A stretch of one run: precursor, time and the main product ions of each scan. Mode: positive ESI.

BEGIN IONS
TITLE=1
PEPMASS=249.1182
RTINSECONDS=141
126.048 3
137.010 2
145.016 3
148.058 2
161.014 2
161.065 10
163.026 4
174.072 2
181.041 9
183.077 3
189.044 7
205.094 5
207.055 18
225.064 4
226.954 2
227.107 11
233.071 7
249.119 100
END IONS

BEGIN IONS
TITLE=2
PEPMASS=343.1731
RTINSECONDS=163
86.095 4
95.088 3
127.075 3
132.084 2
133.084 3
138.055 3
146.062 5
165.093 4
176.052 2
194.032 3
196.084 2
217.071 3
292.106 3
313.211 2
323.132 2
341.149 29
341.263 3
343.172 100
END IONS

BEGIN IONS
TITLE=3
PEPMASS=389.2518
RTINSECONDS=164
80.053 2
89.062 6
93.069 1
124.083 2
173.098 2
177.114 2
182.068 1
195.117 1
209.112 1
271.090 1
327.125 2
337.098 2
355.119 2
387.139 1
387.199 56
389.251 100
END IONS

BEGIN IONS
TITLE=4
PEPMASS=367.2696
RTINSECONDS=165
83.086 4
87.044 4
93.073 3
99.044 4
117.091 22
125.098 7
175.136 3
213.893 3
215.129 100
216.132 8
217.134 3
233.172 3
245.130 4
259.149 6
260.155 4
303.179 3
347.206 20
365.165 3
END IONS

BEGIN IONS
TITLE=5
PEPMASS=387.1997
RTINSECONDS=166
89.060 6
105.068 6
107.046 7
119.087 5
133.085 11
139.050 4
141.091 4
201.093 6
218.105 5
231.097 4
239.174 5
266.024 5
277.897 5
322.094 5
360.685 5
385.182 11
385.342 5
387.201 100
END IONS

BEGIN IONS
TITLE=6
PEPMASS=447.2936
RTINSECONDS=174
89.061 3
102.067 3
111.075 2
120.092 2
133.083 2
147.118 2
150.097 2
163.088 3
169.104 2
190.059 2
199.142 2
293.128 2
423.164 3
430.186 2
444.231 2
444.297 2
445.239 35
447.294 100
END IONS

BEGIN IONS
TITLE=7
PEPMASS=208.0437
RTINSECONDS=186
86.097 15
98.976 15
107.045 15
110.070 15
123.095 11
147.075 17
177.059 19
187.096 15
190.034 100
208.043 24
END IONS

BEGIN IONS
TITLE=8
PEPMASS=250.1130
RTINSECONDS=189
126.049 14
127.036 8
134.047 38
137.089 4
137.152 4
140.029 4
146.050 9
160.969 5
161.091 11
165.078 6
172.027 5
181.120 6
182.049 41
194.051 5
203.071 5
203.149 6
221.103 4
250.116 100
END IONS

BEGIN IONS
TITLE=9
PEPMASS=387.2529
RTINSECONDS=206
97.065 23
109.065 24
119.086 8
121.102 8
123.081 12
133.101 9
145.102 10
147.117 9
159.118 8
197.131 7
199.149 9
213.164 8
323.238 58
324.241 10
333.221 9
351.232 30
369.243 100
370.246 18
END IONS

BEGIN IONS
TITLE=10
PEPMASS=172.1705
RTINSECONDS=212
96.081 7
97.065 10
102.090 10
116.114 9
127.109 4
172.170 100
END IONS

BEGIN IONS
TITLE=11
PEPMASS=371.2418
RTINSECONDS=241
117.034 2
137.058 1
145.030 7
146.032 1
149.061 1
151.076 2
161.060 2
175.078 1
177.055 12
178.058 1
181.065 1
193.068 1
245.081 1
253.087 2
285.111 7
286.117 1
369.135 2
371.241 100
END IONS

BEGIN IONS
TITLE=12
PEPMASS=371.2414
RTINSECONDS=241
117.033 2
137.060 1
145.029 5
146.034 1
149.060 1
151.039 2
151.076 2
161.059 3
175.076 2
177.056 14
178.059 2
219.067 2
245.081 2
253.085 1
285.113 10
286.118 3
369.137 6
371.241 100
END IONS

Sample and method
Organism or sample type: Homo sapiens
Mass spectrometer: maXis
Preparation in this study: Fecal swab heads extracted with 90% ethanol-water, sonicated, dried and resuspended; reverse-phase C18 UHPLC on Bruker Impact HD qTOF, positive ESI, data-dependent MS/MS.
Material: feces (swab extract)
Extract: 90% ethanol-water
Dataset: AMG Veg 500 09222016
Repository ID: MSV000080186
